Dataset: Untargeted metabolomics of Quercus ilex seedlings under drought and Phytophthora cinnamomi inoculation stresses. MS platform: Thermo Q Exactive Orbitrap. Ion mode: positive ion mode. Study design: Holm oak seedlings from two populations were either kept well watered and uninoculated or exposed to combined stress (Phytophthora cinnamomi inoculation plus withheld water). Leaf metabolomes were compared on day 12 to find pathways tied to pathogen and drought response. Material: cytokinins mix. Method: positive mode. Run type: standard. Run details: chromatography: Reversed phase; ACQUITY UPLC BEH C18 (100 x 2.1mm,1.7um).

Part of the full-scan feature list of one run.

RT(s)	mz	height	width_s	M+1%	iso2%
703	185.106	4.3e5	77	-	-
703	90.091	3.7e5	26	-	-
703	128.143	3.2e5	43	-	-
703	187.057	3.0e5	12	-	-
703	243.120	2.9e5	10	-	-
703	197.006	3.7e5	5	-	-
703	84.081	3.6e5	10	-	-
703	285.167	3.5e5	9	-	-
703	267.156	3.1e5	12	-	-
703	153.948	2.9e5	6	-	-
703	173.961	2.8e5	12	-	-
704	175.032	2.8e5	12	-	-
705	257.135	4.3e5	56	-	-
705	502.839	3.5e5	21	-	-
705	254.899	3.5e5	7	-	-
705	764.832	3.1e5	8	-	-
706	171.149	3.9e5	8	-	-
706	227.969	3.9e5	10	-	-
706	72.081	3.6e5	11	-	-
706	237.074	3.6e5	40	-	-
706	165.088	2.7e5	5	-	-
707	177.992	4.3e5	44	-	-
707	167.982	3.9e5	8	-	-
707	162.030	3.6e5	12	-	-
707	155.001	3.4e5	13	-	-
707	136.004	3.3e5	8	-	-
707	690.828	3.7e5	35	-	-
708	223.094	3.9e5	83	-	-
708	91.980	3.6e5	29	-	-
708	566.837	3.1e5	9	-	-
709	133.030	5.6e5	22	-	-
709	167.065	4.0e5	23	-	-
709	123.099	3.4e5	5	-	-
710	271.151	7.0e5	78	-	-
710	133.039	6.4e5	25	-	-
710	189.043	3.9e5	10	-	-
710	201.099	7.7e5	8	-	-
710	96.042	4.2e5	38	-	-
710	114.040	3.2e5	8	-	-
711	167.068	3.5e5	5	-	-
713	440.869	5.9e5	103	-	-
713	131.950	4.3e5	14	-	-
713	116.990	1.2e6	23	-	-
713	201.117	8.5e5	59	-	-
713	76.047	4.6e5	113	-	-
713	316.211	3.8e5	72	-	-
713	302.936	3.6e5	26	-	-
713	241.177	3.5e5	15	-	-
713	104.107	3.4e5	13	-	-
713	89.961	3.3e5	8	-	-
713	198.985	3.3e5	5	-	-
713	153.948	3.2e5	10	-	-
714	159.016	1.1e6	24	-	-
714	133.040	7.5e5	18	-	-
714	216.922	7.2e5	102	-	-
714	281.172	3.7e5	5	-	-
714	140.995	3.2e5	7	-	-
715	127.048	4.4e5	71	-	-
715	150.127	3.7e5	73	-	-
715	164.001	3.5e5	5	-	-
715	131.162	3.1e5	3	-	-
715	285.167	2.7e5	5	-	-
716	133.029	7.8e5	45	-	-
716	181.083	6.7e5	144	-	-
716	311.255	3.2e5	5	-	-
716	293.934	3.0e5	9	-	-
717	201.122	4.9e5	58	-	-
717	174.081	3.8e5	108	-	-
717	269.208	3.7e5	19	-	-
717	136.969	3.5e5	10	-	-
717	87.083	5.4e5	5	-	-
717	554.462	4.6e5	18	-	-
717	324.216	4.4e5	23	-	-
717	230.889	3.4e5	8	-	-
717	71.988	3.0e5	12	-	-
718	239.161	8.5e5	159	-	-
718	622.841	4.9e5	114	-	-
718	424.845	3.8e5	25	-	-
719	193.008	3.9e5	14	-	-
719	155.001	3.9e5	5	-	-
719	341.266	3.5e5	8	-	-
719	315.177	3.2e5	8	-	-
720	210.006	3.2e5	15	-	-
720	628.858	6.7e5	100	-	-
720	251.125	3.7e5	5	-	-
720	120.102	3.6e5	34	-	-
721	373.205	6.5e5	134	-	-
721	502.839	3.6e5	5	-	-
721	349.183	3.5e5	21	-	-
722	201.100	9.6e5	18	-	-
722	209.114	6.9e5	115	-	-
722	340.931	4.3e5	83	-	-
722	264.954	3.4e5	8	-	-
723	475.414	1.3e6	3	-	-
723	136.004	3.7e5	8	-	-
723	130.055	3.6e5	5	-	-
724	287.132	6.3e5	148	-	-
724	634.875	4.3e5	19	-	-
724	214.988	4.3e5	47	-	-
724	124.972	3.3e5	17	-	-
725	133.029	7.3e5	16	-	-
725	262.992	5.5e5	108	-	-
725	434.852	5.1e5	108	-	-
725	252.917	4.3e5	23	-	-
725	200.974	3.7e5	13	-	-
726	116.991	4.7e5	6	-	-
726	242.925	4.4e5	66	-	-
726	187.057	3.5e5	5	-	-
726	257.135	3.5e5	5	-	-
726	346.957	3.4e5	11	-	-
726	123.099	3.4e5	7	-	-
727	155.054	6.9e5	153	-	-
727	185.106	3.8e5	15	-	-
728	87.083	4.8e5	8	-	-
728	502.839	4.1e5	5	-	-
728	173.035	3.7e5	18	-	-
728	173.961	3.7e5	20	-	-
728	179.040	3.3e5	8	-	-
728	690.828	2.9e5	6	-	-
729	133.040	7.7e5	9	-	-
729	271.151	6.9e5	64	-	-
729	118.086	3.9e5	6	-	-
729	220.967	3.8e5	5	-	-
729	442.300	3.7e5	6	-	-
729	116.993	3.6e5	5	-	-
729	171.149	3.1e5	7	-	-
730	116.990	1.2e6	12	-	-
730	124.976	4.0e5	8	-	-
730	156.026	3.4e5	8	-	-
730	167.068	3.8e5	6	-	-
731	144.063	6.9e5	147	-	-
731	159.968	4.3e5	45	-	-
731	120.102	3.8e5	8	-	-
731	340.931	3.5e5	11	-	-
732	228.978	4.2e5	11	-	-
732	302.936	4.1e5	14	-	-
732	136.004	3.6e5	9	-	-
732	235.010	3.5e5	31	-	-
733	201.100	9.0e5	21	-	-
733	184.102	3.9e5	6	-	-
733	189.043	3.0e5	6	-	-
733	201.119	1.0e6	82	-	-
733	241.141	4.7e5	112	-	-
733	124.075	4.7e5	118	-	-
733	193.131	4.3e5	15	-	-
733	220.891	4.1e5	24	-	-
733	116.972	3.6e5	11	-	-
734	120.994	4.8e5	72	-	-
734	928.695	4.5e5	10	-	-
735	239.088	5.2e5	111	-	-
735	311.255	3.3e5	11	-	-
736	267.925	7.7e5	116	-	-
736	267.156	4.1e5	16	-	-
736	331.158	3.7e5	24	-	-
736	201.102	1.1e6	8	-	-
736	696.845	4.3e5	30	-	-
736	492.832	4.1e5	6	-	-
736	227.969	3.7e5	5	-	-
737	160.953	4.9e5	77	-	-
737	249.064	4.4e5	33	-	-
737	104.107	4.2e5	10	-	-
737	225.999	3.9e5	12	-	-
738	136.112	7.3e5	120	-	-
738	131.950	4.6e5	27	-	-
738	150.128	4.4e5	36	-	-
739	203.183	5.0e5	85	-	-
739	197.114	4.9e5	72	-	-
739	128.019	4.6e5	37	-	-
739	330.941	4.3e5	11	-	-
739	114.040	3.8e5	5	-	-
739	128.143	3.5e5	10	-	-
739	498.900	1.1e6	115	-	-
739	133.029	9.2e5	21	-	-
739	255.156	8.4e5	154	-	-
739	237.146	6.4e5	125	-	-
739	124.937	4.1e5	18	-	-
739	223.130	3.6e5	9	-	-
739	220.967	3.6e5	5	-	-
740	159.016	9.7e5	11	-	-
740	138.091	6.0e5	99	-	-
740	158.997	5.1e5	30	-	-
740	289.925	4.7e5	106	-	-
740	90.091	4.5e5	17	-	-
740	241.029	4.3e5	113	-	-
740	349.183	4.1e5	16	-	-
741	184.929	4.1e5	30	-	-
741	340.931	3.8e5	5	-	-
742	201.100	1.1e6	24	-	-
742	195.099	6.0e5	102	-	-
742	167.988	5.1e5	37	-	-
742	217.068	4.6e5	23	-	-
742	243.120	3.8e5	8	-	-
742	130.055	3.4e5	5	-	-
743	269.097	1.4e6	105	-	-
743	418.879	1.3e6	112	-	-
743	133.030	9.8e5	27	-	-
743	149.020	8.1e5	89	-	-
743	566.887	6.9e5	113	-	-
743	76.047	4.6e5	15	-	-
743	140.068	3.8e5	8	-	-
